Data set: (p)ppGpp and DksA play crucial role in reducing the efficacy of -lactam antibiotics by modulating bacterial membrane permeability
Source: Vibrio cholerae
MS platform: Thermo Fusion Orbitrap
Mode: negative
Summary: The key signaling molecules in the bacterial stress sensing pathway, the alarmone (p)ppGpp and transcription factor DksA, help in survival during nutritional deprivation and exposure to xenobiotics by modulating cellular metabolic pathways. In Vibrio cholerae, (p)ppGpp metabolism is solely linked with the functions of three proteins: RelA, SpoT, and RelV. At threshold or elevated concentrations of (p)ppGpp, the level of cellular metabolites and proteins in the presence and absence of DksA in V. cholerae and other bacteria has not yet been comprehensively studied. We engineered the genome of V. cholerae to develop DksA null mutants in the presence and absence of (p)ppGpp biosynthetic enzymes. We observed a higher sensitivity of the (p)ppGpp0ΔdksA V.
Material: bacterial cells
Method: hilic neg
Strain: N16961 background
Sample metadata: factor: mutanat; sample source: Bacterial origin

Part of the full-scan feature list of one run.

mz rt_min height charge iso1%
286.9739 7.58 1.8e4 - -
386.9433 7.58 1.8e4 - -
125.0430 7.61 3.0e4 - -
204.9707 7.61 2.5e4 - -
116.9284 7.61 2.2e4 - -
304.9400 7.61 1.0e4 - -
450.9227 7.61 8.5e3 - -
264.9535 7.61 7.4e3 - -
156.9649 7.61 6.4e3 - -
302.9478 7.63 2.0e4 - -
524.9387 7.63 1.8e4 - -
384.9509 7.63 1.6e4 - -
222.9368 7.63 1.4e4 - -
532.9260 7.63 9.8e3 - -
368.9195 7.63 8.7e3 - -
524.9129 7.63 7.2e3 - -
630.9032 7.63 7.0e3 - -
117.9756 7.63 5.9e3 - -
500.9516 7.63 5.3e3 - -
648.9266 7.63 5.3e3 - -
486.9175 7.63 4.9e3 - -
704.9188 7.63 4.8e3 - -
217.0030 7.66 4.7e4 - -
220.9446 7.66 2.2e4 - -
646.9344 7.66 9.0e3 - -
540.8866 7.66 7.7e3 - -
356.1036 7.66 7.6e3 - -
646.8770 7.66 6.8e3 - -
344.9322 7.66 6.2e3 - -
286.9166 7.66 6.0e3 - -
120.9486 7.66 5.8e3 - -
606.9161 7.66 5.4e3 - -
134.0471 7.69 5.7e4 - -
390.2945 7.69 2.4e4 - -
484.9199 7.69 1.3e4 - -
332.0592 7.69 1.1e4 - -
664.9007 7.69 1.0e4 - -
418.9485 7.69 9.6e3 - -
606.8586 7.69 7.5e3 - -
466.8966 7.69 7.4e3 - -
380.9350 7.69 7.3e3 - -
442.9092 7.69 7.3e3 - -
322.9111 7.69 7.1e3 - -
680.8745 7.69 6.5e3 - -
584.8943 7.69 6.1e3 - -
564.8739 7.69 5.9e3 - -
462.9380 7.69 5.7e3 - -
524.8553 7.69 5.5e3 - -
622.8899 7.69 5.2e3 - -
92.9278 7.72 3.7e4 - -
402.9169 7.72 1.3e4 - -
400.9249 7.72 1.1e4 - -
582.8969 7.72 1.1e4 - -
564.9312 7.72 1.0e4 - -
548.8998 7.72 8.5e3 - -
338.9425 7.72 7.3e3 - -
622.8328 7.72 6.3e3 - -
662.9082 7.72 5.8e3 - -
384.8936 7.72 5.8e3 - -
296.8696 7.72 5.5e3 - -
394.9043 7.72 5.5e3 - -
560.9151 7.72 5.1e3 - -
213.1861 7.72 4.8e3 - -
320.9140 7.75 1.8e4 - -
540.9126 7.75 1.4e4 - -
500.8939 7.75 1.4e4 - -
482.9280 7.75 1.3e4 - -
418.8908 7.75 1.3e4 - -
118.9516 7.75 1.2e4 - -
598.8713 7.75 1.1e4 - -
622.9156 7.75 1.0e4 - -
558.8539 7.75 5.8e3 - -
478.8466 7.75 5.6e3 - -
540.8294 7.75 4.9e3 - -
360.9324 7.78 2.9e4 - -
442.9355 7.78 1.7e4 - -
336.9453 7.78 1.5e4 - -
374.2451 7.78 1.3e4 - -
360.9066 7.78 8.8e3 - -
376.8805 7.78 8.4e3 - -
458.8836 7.78 7.8e3 - -
312.9009 7.78 6.8e3 - -
502.8915 7.78 6.5e3 - -
296.9268 7.78 5.8e3 - -
494.8208 7.78 5.7e3 - -
196.9001 7.78 5.6e3 - -
362.9306 7.78 5.3e3 - -
346.9284 7.78 5.1e3 - -
314.8979 7.78 5.0e3 - -
154.9750 7.78 4.8e3 - -
130.0508 7.78 4.8e3 - -
238.9108 7.81 2.3e4 - -
78.9589 7.81 1.4e4 - -
146.0457 7.81 9.1e3 - -
240.9080 7.81 8.5e3 - -
420.8884 7.81 7.9e3 - -
146.9658 7.81 7.6e3 - -
580.9050 7.81 7.5e3 - -
518.8655 7.81 7.3e3 - -
356.8904 7.81 5.9e3 - -
600.8687 7.81 5.6e3 - -
257.2399 7.81 5.3e3 - -
178.0734 7.84 9.6e3 - -
298.9318 7.84 9.1e3 - -
171.0063 7.84 8.1e3 - -
498.9020 7.84 7.2e3 - -
394.8463 7.84 5.4e3 - -
229.0120 7.84 5.3e3 - -
132.9463 7.87 5.2e4 - -
474.2218 7.87 1.3e4 - -
516.8678 7.87 1.2e4 - -
458.9095 7.87 1.2e4 - -
113.0242 7.87 9.6e3 - -
638.8066 7.87 6.9e3 - -
476.8492 7.87 6.8e3 - -
382.8863 7.87 4.8e3 - -
376.9637 7.90 2.0e4 - -
318.9218 7.90 1.8e4 - -
88.0402 7.90 1.5e4 - -
154.0621 7.90 1.3e4 - -
254.9421 7.90 1.3e4 - -
143.9154 7.90 6.5e3 - -
535.0847 7.90 5.2e3 - -
654.8379 7.90 5.2e3 - -
638.8635 7.90 5.0e3 - -
417.3224 7.93 3.8e4 - -
416.8989 7.93 8.8e3 - -
274.8874 7.93 5.5e3 - -
596.8791 7.93 5.2e3 - -
259.0226 7.96 1.2e4 - -
492.8234 7.96 9.1e3 - -
614.8454 7.96 7.7e3 - -
474.8576 7.96 7.7e3 - -
225.1861 7.96 7.4e3 - -
396.9089 7.96 7.0e3 - -
556.8605 7.96 6.8e3 - -
514.8760 7.96 6.6e3 - -
574.8272 7.96 6.4e3 - -
346.0560 7.96 5.8e3 - -
336.8880 7.99 1.9e4 - -
352.9193 7.99 1.6e4 - -
434.9223 7.99 1.0e4 - -
213.1496 7.99 7.6e3 - -
638.8896 7.99 6.2e3 - -
556.8030 7.99 5.8e3 - -
396.8437 7.99 4.8e3 - -
134.0175 8.02 5.0e3 - -
89.0242 8.05 4.9e4 - -
180.8399 8.05 9.9e3 - -
318.8644 8.05 8.0e3 - -
400.8674 8.05 6.5e3 - -
85.0293 8.05 5.4e3 - -
134.8945 8.08 3.7e4 - -
94.9249 8.08 2.6e4 - -
294.9605 8.08 1.7e4 - -
161.0454 8.08 1.0e4 - -
312.8435 8.08 9.0e3 - -
436.8624 8.08 7.2e3 - -
552.8447 8.08 6.0e3 - -
572.8345 8.08 5.8e3 - -
135.8947 8.08 5.3e3 - -
494.8862 8.08 5.1e3 - -
616.8429 8.08 4.9e3 - -
230.8976 8.08 4.8e3 - -
580.8478 8.08 4.8e3 - -
236.9186 8.11 2.1e4 - -
338.8853 8.11 1.0e4 - -
154.9281 8.11 8.4e3 - -
372.8644 8.11 7.9e3 - -
354.9167 8.11 6.6e3 - -
214.8663 8.11 6.5e3 - -
130.0872 8.14 2.5e4 - -
247.1705 8.14 1.8e4 - -
375.2754 8.14 7.7e3 - -
279.2331 8.14 6.2e3 - -
590.8018 8.14 5.8e3 - -
482.8708 8.14 5.1e3 - -
410.8779 8.14 5.0e3 - -
278.9293 8.17 4.4e4 - -
290.8614 8.17 8.2e3 - -
434.8647 8.20 1.2e4 - -
131.0348 8.20 7.8e3 - -
232.9755 8.20 7.3e3 - -
191.0197 8.20 6.7e3 - -
220.8873 8.20 6.5e3 - -
478.9121 8.20 5.3e3 - -
532.8418 8.23 1.2e4 - -
178.8404 8.23 1.1e4 - -
630.8193 8.23 8.6e3 - -
712.8222 8.23 6.2e3 - -
534.8395 8.23 6.2e3 - -
98.9667 8.25 5.3e4 - -
294.8773 8.25 8.6e3 - -
135.0310 8.25 6.0e3 - -
428.8491 8.25 5.9e3 - -
606.7752 8.25 4.9e3 - -
159.1138 8.28 1.7e4 - -
434.2663 8.28 1.7e4 - -
176.8433 8.28 1.5e4 - -
474.9407 8.28 8.9e3 - -
392.8544 8.28 8.7e3 - -
314.8407 8.28 5.3e3 - -
459.2027 8.28 5.2e3 - -
121.0392 8.28 5.0e3 - -
264.9136 8.31 7.2e3 - -
330.8720 8.31 6.7e3 - -
280.9274 8.31 6.6e3 - -
412.8178 8.31 5.8e3 - -
420.8885 8.31 5.1e3 - -
338.9890 8.34 1.9e4 - -
328.8748 8.34 7.2e3 - -
435.2697 8.37 5.9e3 - -
127.0763 8.37 5.6e3 - -
474.8000 8.37 5.5e3 - -
194.9466 8.40 1.4e4 - -
450.8963 8.40 1.0e4 - -
608.7722 8.40 4.8e3 - -
556.8864 8.43 8.8e3 - -
388.8384 8.43 6.0e3 - -
470.8415 8.43 5.3e3 - -
211.1340 8.43 5.0e3 - -
130.9572 8.43 5.0e3 - -
254.8848 8.46 3.1e4 - -
115.0035 8.46 1.2e4 - -
510.7948 8.46 6.6e3 - -
228.2051 8.49 1.6e4 - -
194.9058 8.49 6.1e3 - -
387.2754 8.49 6.1e3 - -
213.1860 8.49 4.9e3 - -
89.0242 8.52 5.3e4 - -
227.1014 8.52 3.2e4 - -
243.0754 8.52 2.7e4 - -
203.0569 8.52 2.0e4 - -
241.2174 8.52 1.3e4 - -
230.0759 8.52 9.4e3 - -
246.0499 8.52 8.6e3 - -
205.0539 8.52 7.0e3 - -
185.0908 8.52 4.8e3 - -
134.0471 8.55 4.0e4 - -
219.0308 8.55 1.5e4 - -
245.0547 8.55 5.2e3 - -
83.0249 8.58 3.0e4 - -
334.8958 8.58 1.6e4 - -
71.0136 8.58 7.8e3 - -
112.0232 8.58 7.6e3 - -
215.0099 8.58 7.3e3 - -
231.0631 8.58 6.9e3 - -
135.0308 8.58 5.2e3 - -
131.0824 8.61 3.2e4 - -
178.8429 8.61 1.5e4 - -
255.1076 8.61 1.3e4 - -
392.9378 8.61 1.3e4 - -
271.0816 8.61 1.1e4 - -
247.0370 8.61 9.8e3 - -
282.2521 8.61 8.3e3 - -
112.0402 8.61 6.6e3 - -
136.9910 8.61 5.3e3 - -
114.0559 8.61 5.0e3 - -
139.0512 8.61 4.8e3 - -
89.0242 8.67 5.8e4 - -
256.8821 8.67 1.2e4 - -
410.8203 8.67 9.5e3 - -
180.8400 8.70 8.6e3 - -
232.8374 8.70 7.3e3 - -
508.7976 8.70 7.1e3 - -
177.0920 8.70 5.6e3 - -
380.8894 8.70 5.2e3 - -
498.8445 8.73 5.9e3 - -
134.0471 8.76 4.0e4 - -
490.8315 8.76 7.7e3 - -
147.0297 8.79 5.0e3 - -
376.9063 8.82 2.3e4 - -
426.8518 8.82 6.2e3 - -
311.1689 8.85 3.3e4 - -
418.3258 8.85 1.1e4 - -
408.8284 8.85 9.7e3 - -
426.7942 8.85 8.1e3 - -
129.0192 8.85 5.9e3 - -
248.8688 8.85 5.6e3 - -
270.9161 8.87 1.4e4 - -
230.8403 8.87 1.1e4 - -
269.2488 8.87 7.9e3 - -
476.8814 8.87 5.5e3 - -
588.8085 8.87 5.1e3 - -
98.9667 8.90 5.2e4 - -
165.0192 8.90 2.5e4 - -
96.9219 8.90 6.6e3 - -
191.1077 8.90 6.3e3 - -
89.0242 8.93 5.1e4 - -
354.8593 8.93 1.4e4 - -
550.8136 8.93 8.5e3 - -
136.9225 8.93 6.2e3 - -
272.9135 8.93 6.1e3 - -
606.7758 8.93 5.6e3 - -
510.8601 8.93 5.1e3 - -
306.7701 8.93 4.9e3 - -
368.8932 8.96 1.7e4 - -
134.8647 8.96 5.2e3 - -
116.0715 8.99 1.8e4 - -
352.8619 9.02 2.3e4 - -
167.8775 9.02 2.0e4 - -
572.7770 9.02 5.7e3 - -
133.0141 9.05 5.2e4 1 7
240.9165 9.05 5.0e3 - -
314.9058 9.08 8.8e3 - -
412.8828 9.08 8.2e3 - -
87.0450 9.08 7.9e3 - -
121.0391 9.08 5.8e3 - -
322.8015 9.08 5.7e3 - -
134.0358 9.08 5.2e3 - -
134.0471 9.11 3.8e4 - -
142.0201 9.11 3.5e4 - -
132.8677 9.11 8.8e3 - -
128.0352 9.14 1.6e4 - -
286.8069 9.14 5.1e3 - -
312.9268 9.14 5.1e3 - -
378.9045 9.17 6.2e3 - -
384.7839 9.17 6.0e3 - -
164.0209 9.17 5.1e3 - -
336.9713 9.17 5.0e3 - -
158.0902 9.20 5.2e3 - -
115.0763 9.23 3.1e4 - -
452.8365 9.23 9.9e3 - -
165.0407 9.23 8.4e3 - -
312.1722 9.26 7.2e3 - -
230.9235 9.26 5.4e3 - -
125.8999 9.26 5.2e3 - -
120.0565 9.26 5.1e3 - -
170.9021 9.29 8.7e3 - -
180.0877 9.29 7.6e3 - -
135.0310 9.29 6.2e3 - -
183.1026 9.29 6.1e3 - -
608.7721 9.29 6.0e3 - -
172.1059 9.32 5.5e3 - -
106.0409 9.35 2.7e4 - -
180.8400 9.35 9.6e3 - -
228.0082 9.35 5.0e3 - -
310.8513 9.38 1.2e4 - -
99.0198 9.38 5.2e3 - -
227.9830 9.41 5.1e3 - -
246.8716 9.44 8.1e3 - -
392.7971 9.47 5.7e3 - -
134.0471 9.49 3.7e4 - -
312.8487 9.49 6.0e3 - -
404.8123 9.49 5.8e3 - -
151.0512 9.52 4.9e3 - -
334.8384 9.55 9.6e3 - -
344.8487 9.55 9.6e3 - -
606.7762 9.55 5.4e3 - -
115.0399 9.58 3.7e4 - -
132.0566 9.58 5.8e3 - -
123.0198 9.58 4.8e3 - -
83.0249 9.61 3.3e4 - -
524.7715 9.61 8.4e3 - -
265.1481 9.61 6.2e3 - -
220.7929 9.61 5.0e3 - -
93.0092 9.64 7.4e3 - -
153.0304 9.64 5.8e3 - -
108.0215 9.64 5.5e3 - -
161.9445 9.64 5.4e3 - -
604.7830 9.67 5.0e3 - -
157.0512 9.67 4.9e3 - -
608.7715 9.70 5.6e3 - -
588.7512 9.70 5.2e3 - -
354.8411 9.70 4.9e3 - -
474.8834 9.73 1.4e4 - -
378.8856 9.73 7.0e3 - -
101.0242 9.76 4.7e4 - -
325.1845 9.76 2.2e4 - -
330.8797 9.76 7.6e3 - -
124.0514 9.82 5.0e3 - -
622.7494 9.85 6.2e3 - -
141.0556 9.91 5.9e3 - -
173.1182 9.91 5.3e3 - -
172.1059 9.94 5.3e3 - -
566.7875 9.94 5.1e3 - -
646.7933 9.97 7.3e3 - -
108.0203 9.97 4.8e3 - -
428.8569 10.00 6.5e3 - -
133.0141 10.03 4.4e4 - -
450.8386 10.03 1.5e4 - -
326.1879 10.03 5.9e3 - -
474.9407 10.03 5.8e3 - -
96.9599 10.06 6.1e3 - -
101.0242 10.11 4.9e4 - -
129.0556 10.11 3.9e4 - -
115.0399 10.11 3.5e4 - -
272.8381 10.11 7.0e3 - -
444.8232 10.11 6.5e3 - -
387.2755 10.11 5.5e3 - -
212.8741 10.17 9.7e3 - -
130.9571 10.17 6.1e3 - -
550.7957 10.17 4.9e3 - -
157.0869 10.20 3.5e4 - -
134.0358 10.20 6.2e3 - -
416.8413 10.23 8.1e3 - -
604.7822 10.23 5.7e3 - -
514.8185 10.23 5.7e3 - -
152.0464 10.23 4.9e3 - -
133.0141 10.26 4.2e4 - -
